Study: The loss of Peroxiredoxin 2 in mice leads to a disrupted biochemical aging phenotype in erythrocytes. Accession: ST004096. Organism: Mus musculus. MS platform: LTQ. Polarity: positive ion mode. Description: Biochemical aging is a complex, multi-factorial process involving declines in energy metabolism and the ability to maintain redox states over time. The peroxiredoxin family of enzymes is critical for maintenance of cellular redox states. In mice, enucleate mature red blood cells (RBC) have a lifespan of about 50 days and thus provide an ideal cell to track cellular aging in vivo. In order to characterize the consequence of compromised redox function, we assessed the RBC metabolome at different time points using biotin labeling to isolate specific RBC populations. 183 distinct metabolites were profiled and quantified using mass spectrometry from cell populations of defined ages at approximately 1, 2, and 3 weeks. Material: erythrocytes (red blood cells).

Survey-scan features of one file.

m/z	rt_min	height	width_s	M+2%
678.3	5.46	1.9e5	2	-
722.4	5.46	1.7e5	2	-
431.3	5.46	7.4e4	7	-
639.5	5.46	6.9e4	2	-
546.3	5.47	4.9e5	2	-
590.3	5.47	4.3e5	2	11
413.5	5.47	1.9e5	2	-
382.1	5.47	1.5e5	2	-
318.1	5.47	1.3e5	3	-
551.4	5.47	1.1e5	2	-
530.2	5.47	1.1e5	2	-
595.5	5.47	8.7e4	2	17
384.2	5.47	8.1e4	2	-
424.2	5.47	6.9e4	2	-
414.2	5.47	9.3e5	2	6
458.2	5.47	8.5e5	2	-
419.3	5.47	4.8e5	3	-
463.4	5.47	3.4e5	2	6
507.4	5.47	2.5e5	2	20
407.4	5.47	6.3e4	4	-
307.0	5.48	1.4e6	2	4
323.5	5.48	5.0e5	2	-
520.3	5.48	4.8e5	2	-
329.2	5.48	3.6e5	2	-
365.9	5.48	3.2e5	2	-
370.1	5.48	3.0e5	2	12
636.2	5.48	1.9e5	5	-
375.3	5.48	1.3e5	2	-
629.2	5.48	1.0e5	3	-
470.2	5.49	5.0e5	2	-
475.4	5.49	7.3e4	2	-
418.6	5.49	8.5e4	3	-
505.3	5.49	6.4e4	2	-
528.1	5.50	3.8e5	2	-
828.5	5.50	8.4e4	2	-
550.4	5.50	7.2e4	2	-
321.2	5.50	6.0e4	4	-
302.2	5.50	1.0e5	2	-
320.2	5.50	7.7e4	2	-
303.2	5.50	7.5e4	2	-
496.3	5.51	6.9e5	2	-
427.5	5.51	2.4e5	2	-
518.4	5.51	2.2e5	2	-
433.4	5.51	1.5e5	2	-
472.2	5.51	1.2e5	2	14
394.5	5.51	1.1e5	3	-
477.7	5.51	8.5e4	4	-
428.2	5.52	5.4e5	2	6
362.1	5.52	4.3e5	3	9
454.0	5.52	2.9e5	2	-
420.2	5.52	2.3e5	2	-
425.4	5.52	2.2e5	2	-
794.5	5.52	1.2e5	5	-
361.5	5.52	8.9e4	4	-
746.5	5.52	8.5e4	7	-
476.3	5.52	6.5e4	2	-
477.4	5.52	6.2e4	4	-
345.1	5.53	1.3e5	2	-
367.2	5.53	9.6e4	5	-
522.3	5.54	2.5e5	2	-
552.3	5.54	2.0e5	2	-
544.3	5.54	1.6e5	2	21
502.2	5.54	1.1e5	2	-
161.0	5.54	7.4e4	33	-
815.5	5.54	6.8e4	9	-
756.5	5.54	2.1e6	2	14
530.2	5.54	1.0e6	2	6
480.2	5.54	4.7e5	2	8
768.5	5.54	1.9e5	2	25
332.1	5.54	1.8e5	2	-
832.5	5.54	1.8e5	2	-
816.5	5.54	1.7e5	3	16
391.1	5.54	1.5e5	17	-
810.5	5.54	1.1e5	5	-
356.2	5.54	1.1e5	3	-
335.1	5.54	9.1e4	1	-
663.4	5.54	6.8e4	4	-
824.4	5.54	6.1e4	2	-
518.3	5.55	8.0e5	2	6
464.1	5.55	2.7e5	3	29
243.3	5.55	8.3e4	2	-
469.4	5.55	7.9e4	2	-
496.4	5.56	2.7e6	2	6
340.2	5.56	8.2e4	2	-
424.3	5.56	6.1e4	2	-
336.2	5.56	7.2e4	2	-
380.2	5.56	6.2e4	2	-
442.1	5.57	1.1e6	2	-
447.4	5.57	9.4e4	2	-
522.4	5.58	2.6e5	2	-
734.5	5.60	2.7e6	6	11
791.8	5.60	6.0e4	4	-
731.5	5.62	1.5e5	6	-
792.4	5.63	8.3e4	6	-
724.1	5.63	6.7e4	2	-
456.2	5.63	8.9e6	2	5
461.4	5.63	8.0e5	2	6
439.2	5.63	2.3e5	2	12
498.0	5.63	2.0e5	2	7
897.1	5.64	6.8e4	2	-
723.4	5.64	6.4e4	3	-
892.4	5.64	6.0e4	2	-
732.5	5.65	7.5e4	6	-
394.5	5.65	1.4e5	4	-
752.6	5.66	1.6e5	3	-
482.4	5.66	1.0e5	2	-
737.5	5.66	6.4e4	8	-
330.1	5.67	9.3e4	2	24
524.4	5.67	1.8e5	2	-
796.4	5.68	9.8e4	8	-
782.5	5.69	4.6e5	8	-
760.5	5.69	2.2e6	7	13
818.5	5.69	7.5e4	8	-
781.4	5.70	1.4e5	3	-
470.1	5.71	9.8e5	2	6
475.4	5.71	1.0e5	2	-
524.4	5.73	2.8e6	2	6
546.3	5.73	4.4e5	2	-
548.2	5.74	2.0e5	2	14
482.2	5.74	1.1e5	4	-
563.3	5.74	6.2e4	2	-
794.3	5.75	1.3e5	6	-
101.2	5.75	8.2e4	40	-
718.3	5.76	1.1e5	5	-
839.7	5.77	1.2e5	3	-
440.0	5.78	2.9e5	3	10
360.3	5.78	7.0e4	5	-
370.1	5.79	1.6e5	2	-
484.2	5.80	2.0e6	2	6
489.4	5.80	2.7e5	2	6
526.0	5.80	6.5e4	2	-
809.8	5.81	1.1e5	3	-
868.6	5.82	8.2e4	5	-
787.5	5.83	8.7e4	7	-
810.5	5.83	9.7e5	5	18
412.0	5.83	7.0e4	9	-
369.4	5.83	6.1e4	3	-
370.1	5.84	2.5e5	2	-
374.0	5.85	8.5e4	2	-
832.5	5.86	7.2e5	2	16
768.3	5.86	4.0e5	5	14
744.3	5.86	6.1e4	7	-
284.3	5.86	6.0e4	2	-
808.5	5.87	2.2e5	2	-
419.1	5.87	1.7e5	8	-
782.5	5.87	1.1e5	2	-
860.5	5.87	8.8e4	3	29
180.2	5.87	6.9e4	8	-
838.4	5.87	1.1e5	7	-
498.2	5.89	2.8e5	3	11
510.3	5.89	7.2e4	2	28
797.2	5.90	4.2e6	2	-
803.0	5.90	1.3e6	2	-
449.9	5.90	9.4e5	2	6
413.3	5.90	6.0e5	2	6
407.4	5.90	3.4e5	3	-
406.3	5.90	2.1e5	3	-
422.1	5.90	9.5e4	3	12
830.9	5.90	6.9e4	5	-
818.9	5.90	6.7e4	3	-
503.4	5.90	6.7e4	3	26
391.1	5.90	4.7e6	2	5
798.6	5.90	1.0e6	3	18
491.6	5.90	9.4e4	3	-
436.1	5.90	6.1e4	4	-
449.3	5.91	1.3e5	3	-
566.2	5.91	1.0e5	4	-
826.0	5.91	8.4e4	2	-
807.0	5.91	8.0e4	3	-
777.3	5.91	6.8e4	2	-
387.9	5.92	3.3e5	3	-
758.4	5.92	1.4e5	3	-
780.6	5.92	6.1e4	4	-
548.0	5.93	9.5e4	2	-
781.5	5.94	9.6e4	4	-
806.5	5.94	1.1e5	2	-
181.0	5.95	1.2e5	12	-
384.2	5.96	1.2e5	2	-
338.4	5.97	1.6e5	2	-
731.9	5.97	1.2e5	3	-
829.4	5.97	9.9e4	4	-
440.1	5.97	7.8e4	2	-
453.9	5.98	1.0e6	5	5
417.4	5.98	9.2e5	5	-
523.9	5.98	5.9e4	2	-
759.4	5.99	5.0e5	2	-
809.5	5.99	3.2e5	3	-
785.6	5.99	3.1e5	4	-
762.4	5.99	2.8e5	2	-
701.6	5.99	1.7e5	2	-
761.6	5.99	1.2e5	2	-
811.0	5.99	1.2e7	3	14
412.8	5.99	8.1e5	4	-
409.8	5.99	6.7e5	4	-
408.7	5.99	3.2e5	2	-
426.1	5.99	1.2e5	7	-
744.4	5.99	1.0e5	6	-
805.1	6.00	4.4e7	3	-
395.1	6.00	3.2e7	4	4
411.5	6.00	4.9e6	5	-
802.1	6.00	4.7e5	2	-
826.7	6.00	2.8e5	4	-
828.1	6.00	2.1e5	4	-
799.6	6.00	1.0e5	2	-
805.4	6.01	5.3e7	4	-
810.2	6.01	2.5e6	4	-
803.0	6.01	1.4e6	4	-
410.2	6.01	8.9e5	5	-
808.8	6.01	5.1e5	4	-
814.1	6.01	3.9e5	4	20
799.9	6.01	1.3e5	2	-
794.4	6.01	1.1e5	3	-
620.4	6.01	8.6e4	3	-
786.5	6.02	1.5e6	4	-
825.9	6.02	1.7e5	3	-
827.7	6.03	1.1e5	5	-
828.6	6.03	1.0e5	5	-
453.2	6.03	2.2e5	4	-
512.2	6.03	1.1e5	2	-
364.5	6.03	9.9e4	3	-
758.0	6.03	7.7e4	2	-
835.0	6.04	9.6e4	2	-
359.3	6.05	1.5e5	15	-
411.8	6.05	6.7e5	2	-
829.5	6.05	1.5e5	4	-
161.0	6.05	1.2e5	8	-
355.2	6.06	2.0e5	17	-
826.2	6.06	7.7e4	1	-
788.5	6.07	4.9e5	7	-
425.3	6.09	5.9e4	3	-
409.1	6.09	8.3e5	2	-
819.6	6.09	1.6e5	3	-
818.7	6.09	1.5e5	3	-
431.3	6.09	7.2e4	2	-
738.4	6.09	5.9e4	2	-
820.3	6.10	1.0e5	4	20
833.5	6.10	8.2e4	2	-
646.9	6.10	7.4e4	3	-
223.1	6.10	5.9e4	7	-
790.5	6.11	7.4e4	7	-
330.8	6.12	7.0e4	9	-
204.7	6.12	3.3e5	13	-
326.7	6.12	7.8e4	10	-
172.9	6.13	6.6e5	14	-
206.7	6.13	2.0e5	13	-
328.7	6.13	7.5e4	9	-
681.2	6.13	6.9e4	7	-
176.0	6.14	9.6e4	14	-
526.1	6.14	8.4e4	4	-
174.9	6.15	3.4e5	14	-
483.9	6.15	2.4e5	2	9
804.4	6.15	9.9e4	2	-
483.1	6.15	8.1e4	2	-
208.0	6.16	8.8e4	11	-
312.4	6.16	7.3e4	3	-
593.5	6.16	6.9e4	2	-
177.0	6.17	2.3e5	14	-
200.9	6.17	1.2e5	17	-
804.7	6.17	1.0e5	2	-
302.4	6.18	8.2e4	4	-
705.8	6.18	6.6e4	10	-
194.8	6.18	3.0e5	8	-
435.9	6.18	8.9e4	5	-
682.2	6.18	7.9e4	6	-
234.1	6.18	6.4e4	33	-
102.2	6.19	3.3e5	25	6
805.4	6.19	2.2e5	4	-
413.0	6.19	8.1e4	4	-
302.8	6.19	6.6e4	4	-
434.3	6.19	6.2e4	5	-
148.9	6.20	4.0e5	9	-
208.7	6.20	1.8e5	13	-
206.0	6.20	8.8e4	14	-
401.4	6.20	8.3e4	16	-
329.9	6.20	7.6e4	7	-
279.1	6.20	7.4e4	25	-
527.3	6.20	6.7e4	3	-
689.4	6.20	6.4e4	4	-
180.8	6.20	8.2e5	10	-
198.8	6.20	3.2e5	18	-
338.3	6.20	9.2e4	3	29
204.2	6.21	1.9e5	8	-
828.8	6.21	1.6e5	8	-
174.2	6.21	1.1e5	10	-
186.3	6.21	9.7e4	4	-
748.5	6.21	8.2e4	5	-
180.1	6.22	2.5e5	6	-
811.4	6.22	1.8e5	6	24
833.4	6.22	9.4e4	4	-
834.8	6.22	8.1e4	3	-
888.1	6.22	6.2e4	9	-
423.0	6.23	6.8e5	3	9
439.2	6.23	6.8e4	3	-
435.6	6.24	4.8e5	4	-
858.0	6.24	1.4e5	4	-
856.8	6.24	1.3e5	3	-
186.9	6.24	1.0e5	7	-
439.9	6.24	7.8e4	4	-
826.5	6.24	6.9e4	5	-
392.1	6.24	6.5e4	15	-
302.9	6.24	6.2e4	2	-
612.1	6.24	3.2e5	5	-
829.3	6.24	2.9e5	8	22
434.7	6.24	2.5e5	6	-
857.6	6.24	1.7e5	3	-
806.4	6.24	1.7e5	4	-
422.4	6.24	1.3e5	4	-
477.9	6.24	8.4e4	5	-
163.1	6.24	6.5e4	20	-
419.0	6.25	2.0e6	4	5
854.6	6.25	2.8e5	2	-
101.2	6.25	9.8e4	16	-
441.3	6.25	9.1e4	5	-
155.1	6.25	7.3e4	10	-
852.5	6.26	2.5e5	4	-
433.3	6.26	8.2e4	2	-
825.5	6.26	8.1e4	5	-
307.0	6.26	7.7e4	4	-
391.1	6.26	2.2e5	15	-
764.2	6.26	1.5e5	3	20
167.0	6.26	1.3e5	18	-
613.1	6.26	1.2e5	6	-
681.7	6.26	1.2e5	6	-
829.7	6.27	1.9e5	8	-
434.1	6.27	1.3e5	2	-
436.8	6.27	1.0e5	3	-
200.1	6.27	6.3e4	13	-
318.6	6.27	6.2e4	3	-
853.9	6.28	5.0e5	4	-
164.9	6.28	4.4e5	5	-
196.8	6.28	2.2e5	6	-
180.2	6.28	2.1e5	4	-
546.2	6.30	8.5e4	2	-
194.2	6.30	6.9e4	8	-
203.0	6.30	6.6e4	23	-
185.1	6.32	6.8e4	24	-
394.5	6.32	2.1e5	3	-
205.1	6.32	1.5e5	6	-
195.2	6.32	1.3e5	2	-
336.8	6.32	1.1e5	5	-
246.1	6.32	7.2e4	5	-
411.4	6.33	1.9e5	10	6
172.1	6.33	7.1e4	5	-
198.0	6.34	1.7e5	14	-
168.1	6.34	7.1e4	48	-
202.0	6.34	6.7e4	14	-
324.3	6.36	2.1e5	12	-
152.1	6.36	8.8e4	48	-
124.1	6.36	7.5e4	35	-
169.1	6.40	9.3e4	55	-
195.8	6.40	8.4e5	16	-
164.0	6.41	1.8e5	21	-
193.9	6.46	7.2e4	19	-
151.1	6.47	1.8e5	35	-
135.1	6.48	1.3e5	27	-
150.1	6.49	6.5e4	33	-
182.0	6.51	8.7e4	42	-
209.8	6.53	1.1e5	28	-
148.1	6.60	1.3e5	2	-
147.1	6.60	6.7e4	5	-
